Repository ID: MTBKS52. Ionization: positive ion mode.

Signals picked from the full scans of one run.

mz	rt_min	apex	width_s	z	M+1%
112.953	10.65	9.1e0	4	-	-
128.954	10.66	3.6e1	8	-	-
130.006	10.66	1.6e1	6	-	-
468.306	10.67	1.2e1	6	-	-
243.871	10.67	6.1e0	5	-	-
200.998	10.67	5.4e0	4	-	-
184.985	10.68	3.0e1	8	-	-
113.965	10.69	5.3e1	59	-	-
493.274	10.70	8.1e0	3	-	-
158.002	10.71	2.8e1	6	-	-
153.975	10.71	1.4e1	3	-	-
275.203	10.71	1.1e1	4	-	-
540.296	10.71	9.7e0	3	-	-
144.986	10.71	7.1e0	6	-	-
112.522	10.72	1.8e1	5	-	-
104.108	10.72	7.1e0	2	-	-
111.982	10.73	1.9e1	4	-	-
171.993	10.73	1.3e1	4	-	-
117.960	10.73	9.1e0	5	-	-
286.612	10.74	9.1e0	5	-	-
114.975	10.74	7.9e0	4	-	-
453.243	10.74	5.1e0	3	-	-
154.992	10.75	2.1e1	6	-	-
617.237	10.75	1.1e1	3	-	-
100.012	10.75	8.1e0	8	-	-
117.958	10.75	7.1e0	5	-	-
112.955	10.76	1.0e1	4	-	-
102.024	10.76	8.0e0	4	-	-
110.017	10.78	3.9e1	20	-	-
303.883	10.78	7.1e0	9	-	-
125.966	10.79	8.0e0	4	-	-
182.968	10.80	2.0e1	5	-	-
112.518	10.80	1.8e1	4	-	-
520.278	10.82	2.7e1	5	-	-
139.988	10.82	4.1e1	21	-	-
101.509	10.82	5.1e0	4	-	-
241.886	10.83	1.4e1	6	-	-
115.968	10.85	2.5e1	8	-	-
114.968	10.85	9.1e0	5	-	-
137.959	10.85	6.1e0	5	-	-
114.016	10.85	6.1e0	6	-	-
138.984	10.86	8.1e0	5	-	-
110.517	10.86	7.1e0	5	-	-
101.072	10.87	9.1e0	6	-	-
111.522	10.88	2.3e1	14	-	-
303.881	10.91	7.1e0	4	-	-
113.014	10.93	1.5e1	7	-	-
112.520	10.93	1.4e1	3	-	-
159.962	10.93	1.1e1	6	-	-
112.088	10.93	6.1e0	2	-	-
128.952	10.94	3.2e1	4	-	-
114.974	10.94	9.1e0	6	-	-
110.519	10.94	5.1e0	3	-	-
101.071	10.96	9.1e0	2	-	-
577.275	10.97	2.5e1	7	-	-
102.092	10.97	7.1e0	3	-	-
183.970	10.97	5.1e0	4	-	-
115.965	10.98	2.5e1	14	-	-
101.506	10.98	5.1e0	4	-	-
141.958	10.99	4.7e1	11	-	-
111.520	10.99	2.8e1	35	-	-
242.884	10.99	7.1e0	4	-	-
113.016	11.00	1.2e1	6	-	-
135.114	11.00	6.1e0	5	-	-
128.954	11.01	3.0e1	18	-	-
130.965	11.02	2.7e1	11	-	-
184.986	11.02	2.1e1	7	-	-
351.143	11.02	1.6e1	5	-	-
117.961	11.02	1.4e1	5	-	-
112.516	11.02	1.1e1	7	-	-
335.120	11.02	5.1e0	6	-	-
141.962	11.03	5.3e1	5	-	-
112.964	11.03	1.7e1	6	-	-
140.995	11.04	1.4e1	4	-	-
186.957	11.05	3.3e1	5	-	-
110.019	11.05	3.0e1	11	-	-
114.967	11.05	1.0e1	5	-	-
171.994	11.07	8.5e0	6	-	-
100.012	11.08	1.2e1	11	-	-
110.523	11.09	6.1e0	3	-	-
139.988	11.09	3.6e1	13	-	-
140.998	11.11	1.4e1	3	-	-
543.226	11.11	6.1e0	5	-	-
558.159	11.13	2.3e1	5	-	-
559.178	11.13	1.8e1	5	-	-
186.963	11.14	3.5e1	7	-	-
184.991	11.14	2.6e1	9	-	-
469.228	11.14	1.9e1	5	-	-
506.255	11.15	2.1e1	4	-	-
113.014	11.15	1.8e1	4	-	-
114.971	11.15	8.1e0	4	-	-
561.167	11.15	1.5e1	4	-	-
117.957	11.15	7.8e0	3	-	-
115.967	11.16	2.2e1	8	-	-
154.986	11.17	1.6e1	6	-	-
112.519	11.17	1.6e1	13	-	-
124.957	11.17	8.1e0	8	-	-
559.165	11.18	1.9e1	3	-	-
507.249	11.18	7.1e0	4	-	-
528.241	11.19	6.1e0	3	-	-
337.272	11.23	2.4e1	6	-	-
101.003	11.23	7.1e0	3	-	-
100.508	11.24	3.2e1	56	-	-
337.265	11.24	2.2e1	5	-	-
542.314	11.26	1.7e1	6	-	-
140.996	11.26	1.3e1	4	-	-
165.981	11.26	9.0e0	6	-	-
163.997	11.26	6.1e0	5	-	-
487.217	11.26	5.1e0	4	-	-
412.203	11.26	2.0e1	4	-	-
163.988	11.26	6.1e0	6	-	-
580.287	11.27	3.0e1	2	1	43
240.100	11.27	1.2e1	5	-	-
130.005	11.27	1.2e1	5	-	-
452.241	11.28	2.6e1	4	-	-
139.991	11.29	3.4e1	5	-	-
596.305	11.29	1.4e1	5	-	-
635.195	11.30	3.2e1	8	-	-
581.278	11.30	1.6e1	3	-	-
137.959	11.30	1.0e1	4	-	-
184.986	11.31	2.9e1	14	-	-
144.981	11.31	1.0e1	6	-	-
101.509	11.31	8.1e0	3	-	-
186.957	11.31	3.2e1	6	-	-
117.955	11.31	7.8e0	3	-	-
633.196	11.33	4.3e1	7	1	45
601.248	11.33	1.3e1	5	-	-
571.246	11.33	6.7e0	3	-	-
632.202	11.34	2.1e1	4	-	-
100.951	11.35	5.7e0	5	-	-
140.958	11.36	7.7e0	2	-	-
111.517	11.37	2.5e1	5	-	-
113.016	11.37	1.7e1	8	-	-
355.275	11.37	8.1e0	5	-	-
263.237	11.37	6.1e0	5	-	-
141.961	11.37	5.3e1	24	-	-
165.995	11.39	8.3e0	5	-	-
112.963	11.40	1.0e1	6	-	-
139.988	11.41	3.7e1	14	-	-
243.891	11.41	1.1e1	5	-	-
102.091	11.41	9.1e0	4	-	-
128.952	11.43	2.8e1	9	-	-
184.985	11.43	2.6e1	5	-	-
101.008	11.43	7.0e0	4	-	-
482.319	11.45	1.3e1	4	-	-
460.281	11.46	2.6e1	3	-	-
158.005	11.46	2.1e1	5	-	-
156.987	11.46	1.3e1	5	-	-
500.266	11.46	7.4e0	3	-	-
563.175	11.48	1.5e1	4	-	-
247.058	11.48	8.1e0	4	-	-
530.252	11.48	6.9e0	5	-	-
100.012	11.48	9.1e0	11	-	-
211.032	11.48	6.1e0	4	-	-
559.177	11.49	2.4e1	6	-	-
505.258	11.50	3.2e1	6	-	-
489.256	11.50	2.8e1	4	-	-
143.961	11.50	2.3e1	9	-	-
287.629	11.50	1.8e1	3	-	-
577.213	11.50	1.4e1	2	-	-
506.255	11.50	1.0e1	7	-	-
527.242	11.51	2.8e1	7	-	-
507.275	11.52	3.5e1	6	-	-
542.320	11.52	2.1e1	6	-	-
543.298	11.52	1.1e1	5	-	-
461.268	11.52	6.1e0	5	-	-
452.237	11.53	3.7e1	5	-	-
112.517	11.53	1.5e1	8	-	-
288.628	11.53	1.9e1	5	-	-
117.960	11.53	1.4e1	4	-	-
145.958	11.53	1.0e1	6	-	-
140.998	11.54	1.9e1	4	-	-
111.980	11.54	1.7e1	4	-	-
130.011	11.54	1.5e1	4	-	-
507.266	11.55	3.5e1	3	-	-
113.016	11.55	1.7e1	11	-	-
391.284	11.55	6.1e0	5	-	-
635.208	11.56	2.4e1	5	-	-
101.074	11.56	1.7e1	10	-	-
154.963	11.56	1.0e1	5	-	-
497.314	11.58	1.9e1	5	-	-
112.519	11.59	1.4e1	4	-	-
169.980	11.59	1.1e1	3	-	-
159.971	11.59	1.0e1	2	-	-
569.237	11.60	1.7e1	4	-	-
101.071	11.60	1.2e1	6	-	-
269.174	11.60	7.1e0	4	-	-
143.961	11.61	3.3e1	14	-	-
580.289	11.61	2.8e1	7	-	-
532.342	11.62	3.8e1	8	-	-
261.225	11.62	3.6e1	7	-	-
515.318	11.62	1.3e1	4	-	-
142.989	11.62	1.0e1	4	-	-
282.900	11.62	6.1e0	2	-	-
154.995	11.64	1.3e1	5	-	-
102.085	11.65	5.1e0	4	-	-
128.953	11.66	2.9e1	3	-	-
112.515	11.68	1.8e1	3	-	-
100.012	11.68	1.1e1	4	-	-
139.023	11.68	6.1e0	5	-	-
117.959	11.69	1.2e1	5	-	-
110.517	11.69	6.1e0	3	-	-
141.962	11.70	5.2e1	4	-	-
337.276	11.70	5.0e1	6	-	-
115.967	11.70	3.7e1	9	-	-
165.988	11.70	1.1e1	3	-	-
597.297	11.72	2.6e1	6	-	-
101.015	11.72	8.1e0	4	-	-
130.966	11.73	2.5e1	22	-	-
113.015	11.73	2.0e1	8	-	-
158.007	11.74	2.1e1	6	-	-
619.287	11.74	1.1e1	5	-	-
126.966	11.74	7.1e0	2	-	-
139.989	11.75	4.9e1	20	-	-
241.884	11.75	2.1e1	13	-	-
111.968	11.76	1.0e1	3	-	-
138.978	11.77	8.7e0	6	-	-
337.129	11.78	5.1e0	3	-	-
101.074	11.80	1.3e1	4	-	-
261.223	11.80	6.1e0	5	-	-
141.959	11.80	3.6e1	3	-	-
169.981	11.80	9.1e0	6	-	-
524.271	11.80	6.7e0	3	-	-
113.011	11.81	1.6e1	4	-	-
223.987	11.81	9.1e0	5	-	-
163.988	11.81	6.1e0	4	-	-
115.964	11.83	2.8e1	9	-	-
158.001	11.83	1.9e1	7	-	-
792.566	11.83	1.0e1	3	-	-
130.964	11.84	2.0e1	7	-	-
454.295	11.85	1.6e1	3	-	-
156.987	11.86	1.2e1	6	-	-
101.503	11.86	5.7e0	6	-	-
141.961	11.86	5.1e1	12	-	-
101.070	11.86	1.6e1	3	-	-
156.972	11.86	5.4e0	7	-	-
113.016	11.87	1.7e1	8	-	-
125.970	11.87	1.0e1	10	-	-
115.969	11.89	2.7e1	6	-	-
102.031	11.89	6.1e0	4	-	-
201.006	11.90	5.3e0	4	-	-
110.517	11.91	9.0e0	6	-	-
242.878	11.91	6.9e0	4	-	-
762.574	11.91	5.1e0	5	-	-
101.510	11.91	5.1e0	4	-	-
102.504	11.91	5.1e0	4	-	-
143.961	11.92	3.2e1	5	-	-
178.986	11.92	7.1e0	5	-	-
110.019	11.93	3.9e1	77	-	-
154.990	11.93	1.5e1	4	-	-
661.487	11.93	9.1e0	4	-	-
113.965	11.94	5.3e1	29	-	-
184.990	11.94	3.3e1	3	-	-
165.993	11.94	1.9e1	5	-	-
100.012	11.94	1.2e1	9	-	-
529.245	11.94	8.1e0	5	-	-
455.212	11.94	6.1e0	5	-	-
158.004	11.95	2.4e1	4	-	-
128.950	11.95	2.2e1	5	-	-
630.475	11.95	7.1e0	5	-	-
101.505	11.96	8.1e0	6	-	-
114.013	11.96	7.1e0	3	-	-
115.965	11.97	2.9e1	8	-	-
137.971	11.97	1.8e1	3	-	-
433.239	11.97	1.6e1	3	-	-
111.520	11.97	3.5e1	22	-	-
112.519	11.97	2.0e1	3	-	-
660.475	11.97	1.3e1	4	-	-
679.396	11.98	1.4e1	5	-	-
577.394	11.98	1.4e1	4	-	-
507.418	11.98	1.3e1	5	-	-
140.952	11.98	8.1e0	6	-	-
140.996	11.99	2.1e1	13	-	-
149.947	12.00	9.1e0	4	-	-
572.432	12.01	3.9e1	5	-	-
184.985	12.01	3.2e1	5	-	-
112.960	12.01	1.0e1	5	-	-
169.980	12.01	7.1e0	5	-	-
260.891	12.01	5.1e0	3	-	-
528.409	12.02	5.2e1	7	1	43
572.445	12.02	3.1e1	3	1	32
101.009	12.02	6.1e0	3	-	-
186.964	12.02	3.7e1	11	-	-
433.227	12.03	1.3e1	3	-	-
145.959	12.03	1.3e1	5	-	-
111.979	12.03	1.1e1	5	-	-
327.249	12.03	5.1e0	6	-	-
489.335	12.04	2.9e1	4	-	-
113.013	12.04	1.8e1	8	-	-
110.521	12.04	6.3e0	7	-	-
117.963	12.05	1.4e1	4	-	-
142.985	12.05	1.2e1	3	-	-
291.253	12.06	3.6e1	6	-	-
381.342	12.07	2.6e1	5	-	-
411.342	12.07	1.9e1	5	-	-
111.522	12.08	3.7e1	10	-	-
425.363	12.08	2.5e1	4	-	-
352.301	12.08	1.9e1	4	-	-
113.016	12.08	1.8e1	7	-	-
159.969	12.08	9.1e0	6	-	-
336.295	12.08	5.1e1	3	-	-
454.369	12.08	3.9e1	6	-	-
143.960	12.08	3.1e1	7	-	-
115.968	12.08	2.6e1	10	-	-
367.318	12.09	1.3e1	5	-	-
130.008	12.09	9.1e0	8	-	-
258.901	12.09	7.9e0	5	-	-
153.981	12.09	6.9e0	3	-	-
415.306	12.12	2.1e1	6	-	-
165.984	12.12	9.1e0	4	-	-
437.337	12.12	8.1e0	8	-	-
114.975	12.12	7.1e0	4	-	-
397.332	12.12	6.1e0	2	-	-
184.989	12.13	3.5e1	7	-	-
154.977	12.13	2.0e1	6	-	-
680.420	12.13	1.3e1	6	-	-
223.985	12.13	1.1e1	3	-	-
455.293	12.14	2.7e1	5	-	-
145.953	12.14	1.7e1	5	-	-
144.984	12.14	1.1e1	5	-	-
115.965	12.15	2.6e1	9	-	-
277.186	12.16	3.8e1	6	-	-
101.074	12.16	1.2e1	8	-	-
100.012	12.16	1.2e1	5	-	-
169.976	12.16	7.1e0	6	-	-
276.628	12.17	6.1e0	4	-	-
262.140	12.18	1.7e1	4	-	-
184.986	12.19	3.8e1	11	-	-
498.341	12.19	2.4e1	6	-	-
532.379	12.19	1.4e1	4	-	-
111.983	12.19	1.2e1	4	-	-
143.964	12.20	2.9e1	6	-	-
101.507	12.20	1.1e1	4	-	-
182.965	12.21	2.1e1	4	-	-
158.003	12.22	2.6e1	18	-	-
680.408	12.23	9.1e0	6	-	-
163.986	12.23	6.1e0	8	-	-
101.011	12.23	5.1e0	3	-	-
113.966	12.24	4.3e1	29	-	-
679.417	12.25	2.8e1	14	-	-
440.351	12.25	9.1e0	4	-	-
507.406	12.26	1.5e1	5	-	-
327.260	12.26	1.3e1	5	-	-
145.952	12.27	2.2e1	4	-	-
109.518	12.27	5.1e0	3	-	-
660.486	12.27	5.1e0	3	-	-
158.963	12.28	4.9e1	13	-	-
113.015	12.28	2.1e1	13	-	-
380.325	12.28	1.4e1	5	-	-
141.962	12.30	5.3e1	9	-	-
128.952	12.30	2.1e1	8	-	-
114.018	12.30	6.1e0	7	-	-
144.988	12.31	5.6e0	7	-	-
243.890	12.32	1.4e1	4	-	-
117.963	12.32	1.4e1	6	-	-
112.959	12.33	7.1e0	3	-	-
115.966	12.34	3.1e1	14	-	-
137.961	12.34	9.5e0	4	-	-
459.336	12.34	5.1e0	4	-	-
100.012	12.35	1.6e1	10	-	-
679.408	12.36	2.2e1	7	-	-
223.991	12.36	1.8e1	6	-	-
142.993	12.38	9.6e0	5	-	-
126.974	12.38	6.4e0	3	-	-
161.969	12.38	6.1e0	6	-	-
156.987	12.40	1.2e1	6	-	-
424.350	12.40	1.1e1	6	-	-
284.900	12.40	9.5e0	5	-	-
140.998	12.41	2.9e1	16	-	-
112.518	12.41	2.4e1	12	-	-
459.322	12.41	6.1e0	5	-	-
243.886	12.41	1.7e1	2	-	-
159.979	12.41	1.1e1	4	-	-
184.987	12.42	4.3e1	9	-	-
124.961	12.42	7.9e0	2	-	-
112.968	12.42	7.4e0	3	-	-
117.967	12.43	1.1e1	8	-	-
153.985	12.43	6.1e0	4	-	-
366.365	12.43	5.6e0	5	-	-
101.073	12.44	1.2e1	10	-	-
182.966	12.45	3.5e1	4	-	-
101.508	12.45	9.1e0	4	-	-
138.967	12.45	6.1e0	7	-	-
249.040	12.45	6.1e0	2	-	-
101.009	12.46	1.0e1	17	-	-
141.964	12.46	5.1e1	9	-	-
140.993	12.46	2.2e1	6	-	-
158.964	12.47	4.5e1	29	-	-
113.016	12.47	2.5e1	22	-	-
178.990	12.47	7.1e0	6	-	-
528.410	12.47	6.1e0	7	-	-
158.003	12.48	2.2e1	7	-	-
114.011	12.48	8.0e0	3	-	-
480.306	12.49	2.3e1	5	-	-
156.990	12.49	1.1e1	7	-	-
337.272	12.49	5.1e0	5	-	-
125.966	12.50	1.0e1	4	-	-
679.401	12.51	1.2e1	4	-	-
258.887	12.51	1.1e1	6	-	-
100.951	12.51	6.1e0	4	-	-
